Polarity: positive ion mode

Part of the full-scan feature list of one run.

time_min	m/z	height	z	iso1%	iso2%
10.98	113.016	1.8e1	-	-	-
10.98	112.519	1.7e1	-	-	-
10.98	561.175	1.1e1	-	-	-
10.98	100.011	9.1e0	-	-	-
11.00	110.020	2.9e1	-	-	-
11.00	143.963	1.9e1	-	-	-
11.00	101.073	1.4e1	-	-	-
11.01	520.263	2.0e1	-	-	-
11.01	153.985	1.0e1	-	-	-
11.01	102.127	7.1e0	-	-	-
11.02	111.522	2.6e1	-	-	-
11.02	241.887	1.1e1	-	-	-
11.02	145.956	1.1e1	-	-	-
11.03	128.960	2.1e1	-	-	-
11.04	201.006	1.6e1	-	-	-
11.04	143.959	1.3e1	-	-	-
11.04	158.007	9.1e0	-	-	-
11.04	184.992	2.5e1	-	-	-
11.04	115.962	1.9e1	-	-	-
11.04	102.091	1.3e1	-	-	-
11.05	182.985	3.4e1	-	-	-
11.07	139.988	3.1e1	-	-	-
11.07	338.279	1.4e1	-	-	-
11.09	128.952	2.5e1	-	-	-
11.09	351.142	7.1e0	-	-	-
11.10	142.964	8.1e0	-	-	-
11.11	561.264	2.5e1	-	-	-
11.12	182.981	2.1e1	-	-	-
11.12	158.003	1.4e1	-	-	-
11.13	635.203	3.8e1	-	-	-
11.13	637.198	2.1e1	-	-	-
11.13	527.230	1.6e1	-	-	-
11.13	355.274	9.1e0	-	-	-
11.13	602.244	8.1e0	-	-	-
11.15	158.966	4.1e1	-	-	-
11.15	128.956	2.2e1	-	-	-
11.15	186.957	2.0e1	-	-	-
11.15	634.198	1.4e1	-	-	-
11.15	636.204	1.4e1	-	-	-
11.15	201.007	1.1e1	-	-	-
